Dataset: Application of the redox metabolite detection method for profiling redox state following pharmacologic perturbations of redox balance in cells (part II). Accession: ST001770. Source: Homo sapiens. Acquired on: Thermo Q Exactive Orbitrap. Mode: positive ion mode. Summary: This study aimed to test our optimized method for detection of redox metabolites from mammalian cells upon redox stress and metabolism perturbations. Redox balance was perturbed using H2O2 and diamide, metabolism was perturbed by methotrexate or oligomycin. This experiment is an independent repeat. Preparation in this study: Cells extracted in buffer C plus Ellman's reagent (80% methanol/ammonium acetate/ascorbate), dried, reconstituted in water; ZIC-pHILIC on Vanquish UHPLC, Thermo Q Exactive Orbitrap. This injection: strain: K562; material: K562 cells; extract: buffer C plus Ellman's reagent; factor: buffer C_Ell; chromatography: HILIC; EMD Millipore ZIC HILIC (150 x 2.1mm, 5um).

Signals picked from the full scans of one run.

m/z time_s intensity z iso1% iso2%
143.039 1089 2.1e5 - - -
223.063 1089 5.3e4 - - -
128.953 1091 1.1e6 - - -
136.950 1091 8.6e4 - - -
684.200 1091 5.0e4 - - -
151.111 1093 6.9e4 - - -
163.075 1093 6.5e4 - - -
120.023 1093 5.4e4 - - -
260.879 1093 5.3e4 - - -
709.789 1098 5.0e4 - - -
296.925 1100 1.2e5 - - -
362.897 1100 6.2e4 - - -
212.105 1100 5.0e4 - - -
167.106 1100 4.9e4 - - -
120.972 1104 5.7e4 - - -
146.159 1104 5.2e4 - - -
212.084 1104 4.7e4 - - -
146.171 1106 5.1e4 - - -
222.920 1106 5.1e4 - - -
144.927 1109 8.9e4 - - -
177.039 1109 7.9e4 - - -
181.939 1109 7.5e4 - - -
123.117 1109 5.6e4 - - -
710.075 1111 6.5e4 - - -
164.930 1113 3.1e5 - - -
140.971 1113 1.8e5 - - -
186.944 1113 1.5e5 - - -
162.929 1113 1.4e5 - - -
218.948 1113 1.3e5 - - -
146.171 1113 5.6e4 - - -
202.921 1115 2.5e5 - - -
186.912 1115 2.4e5 - - -
268.893 1115 1.7e5 - - -
180.964 1115 1.6e5 - - -
226.936 1115 1.1e5 - - -
292.907 1115 9.2e4 - - -
621.566 1115 4.7e4 - - -
226.904 1117 2.2e5 - - -
308.885 1117 1.9e5 - - -
266.896 1117 1.8e5 - - -
374.856 1117 1.3e5 - - -
414.849 1117 1.0e5 - - -
286.927 1117 9.7e4 - - -
332.868 1117 9.0e4 - - -
546.793 1117 7.8e4 - - -
206.943 1117 7.8e4 - - -
358.879 1117 7.5e4 - - -
312.907 1117 7.0e4 - - -
378.904 1117 6.3e4 - - -
464.844 1117 5.8e4 - - -
352.899 1117 4.8e4 - - -
444.850 1120 6.9e4 - - -
418.871 1120 6.8e4 - - -
484.843 1120 6.5e4 - - -
125.036 1122 1.1e5 - - -
146.159 1122 6.8e4 - - -
130.957 1124 1.5e5 - - -
89.107 1124 1.1e5 - - -
100.112 1124 5.8e4 - - -
217.104 1126 7.1e4 - - -
434.333 1126 4.9e4 - - -
304.247 1128 1.1e5 - - -
157.083 1128 1.1e5 - - -
235.080 1128 8.3e4 - - -
212.032 1130 8.4e5 - - -
128.944 1130 2.3e5 - - -
296.050 1130 1.2e5 - - -
537.165 1130 9.6e4 - - -
316.187 1132 5.3e5 - - -
128.914 1132 3.6e5 - - -
256.058 1132 1.7e5 - - -
128.936 1132 1.5e5 - - -
128.939 1132 1.5e5 - - -
795.736 1132 1.5e5 - - -
179.106 1132 1.4e5 - - -
261.120 1132 1.2e5 - - -
234.822 1132 1.0e5 - - -
236.072 1132 7.4e4 - - -
360.877 1135 6.8e5 - - -
848.717 1135 3.4e5 - - -
128.961 1135 2.6e5 - - -
615.812 1135 2.5e5 1 63 -
665.818 1137 8.3e5 - - -
623.827 1137 8.0e5 - - -
466.855 1137 8.0e5 - - -
780.800 1137 7.6e5 - - -
749.800 1137 6.2e5 - - -
727.819 1137 5.2e5 - - -
833.783 1137 4.8e5 - - -
128.992 1137 4.7e5 - - -
488.838 1137 4.6e5 - - -
625.785 1137 4.6e5 - - -
709.781 1137 3.9e5 - - -
610.863 1137 3.8e5 - - -
932.701 1137 3.7e5 - - -
864.781 1137 3.6e5 - - -
447.347 1137 2.9e5 - - -
444.872 1137 2.8e5 - - -
815.746 1137 2.3e5 - - -
307.895 1137 2.1e5 - - -
119.085 1137 1.8e5 - - -
128.969 1137 1.7e5 - - -
990.753 1137 1.6e5 - - -
128.754 1137 1.5e5 - - -
970.743 1137 1.2e5 - - -
393.863 1139 1.1e6 - - -
581.837 1139 1.0e6 - - -
236.921 1139 9.8e5 - - -
550.837 1139 8.2e5 - - -
519.838 1139 8.1e5 - - -
634.819 1139 7.9e5 - - -
466.840 1139 7.4e5 - - -
612.836 1139 7.4e5 - - -
601.846 1139 7.3e5 - - -
707.809 1139 6.9e5 - - -
643.837 1139 6.8e5 - - -
844.773 1139 6.7e5 - - -
605.791 1139 6.7e5 - - -
696.818 1139 6.4e5 - - -
800.810 1139 6.4e5 - - -
559.854 1139 6.3e5 - - -
729.791 1139 5.7e5 - - -
413.859 1139 5.3e5 - - -
583.809 1139 5.2e5 - - -
802.782 1139 5.1e5 - - -
645.809 1139 5.0e5 - - -
886.763 1139 4.7e5 - - -
954.682 1139 4.4e5 - - -
762.763 1139 4.3e5 - - -
866.756 1139 4.2e5 - - -
813.774 1139 3.8e5 - - -
590.855 1139 3.7e5 - - -
835.755 1139 3.6e5 - - -
968.773 1139 3.6e5 - - -
853.791 1139 3.3e5 - - -
655.830 1139 3.2e5 - - -
793.764 1139 3.0e5 - - -
917.763 1139 2.9e5 - - -
908.745 1139 2.9e5 - - -
711.753 1139 2.5e5 - - -
897.755 1139 2.4e5 - - -
877.744 1139 2.3e5 - - -
517.863 1139 2.1e5 - - -
689.771 1139 2.1e5 - - -
895.781 1139 1.9e5 - - -
739.311 1139 1.7e5 2 99 -
822.740 1139 1.5e5 - - -
297.920 1139 1.5e5 - - -
488.867 1139 1.5e5 - - -
551.338 1139 1.5e5 - - -
84.963 1139 1.4e5 - - -
761.292 1139 1.3e5 2 144 -
624.328 1139 1.2e5 - - -
742.755 1141 1.0e6 - - -
822.791 1141 9.9e5 - - -
539.846 1141 8.6e5 - - -
497.855 1141 7.5e5 - - -
687.800 1141 5.8e5 - - -
594.801 1141 5.3e5 - - -
855.764 1141 4.8e5 - - -
667.792 1141 4.4e5 - - -
769.809 1141 4.4e5 - - -
128.946 1141 4.1e5 - - -
884.791 1141 4.0e5 - - -
771.782 1141 3.9e5 - - -
358.917 1141 3.9e5 - - -
824.764 1141 3.5e5 - - -
694.845 1141 3.4e5 - - -
274.935 1141 3.4e5 - - -
751.772 1141 3.1e5 - - -
678.770 1141 2.7e5 - - -
888.738 1141 2.4e5 - - -
674.836 1141 2.4e5 - - -
633.848 1141 1.7e5 - - -
436.355 1141 1.7e5 - - -
919.735 1141 1.6e5 - - -
317.915 1141 1.5e5 - - -
526.829 1141 1.5e5 - - -
425.364 1141 1.5e5 - - -
647.782 1141 1.5e5 - - -
70.754 1141 1.1e5 - - -
73.196 1141 1.1e5 - - -
317.191 1141 1.1e5 - - -
602.347 1141 1.0e5 - - -
75.200 1141 9.3e4 - - -
72.758 1141 9.1e4 - - -
80.084 1141 6.6e4 - - -
826.737 1143 9.9e5 - - -
906.773 1143 8.7e5 1 14 -
212.935 1143 8.5e5 - - -
561.827 1143 7.4e5 - - -
791.791 1143 7.4e5 - - -
928.756 1143 6.8e5 - - -
718.801 1143 6.4e5 - - -
528.855 1143 6.2e5 - - -
656.800 1143 5.9e5 - - -
398.884 1143 5.9e5 - - -
603.819 1143 5.7e5 - - -
413.872 1143 5.6e5 - - -
477.845 1143 5.6e5 - - -
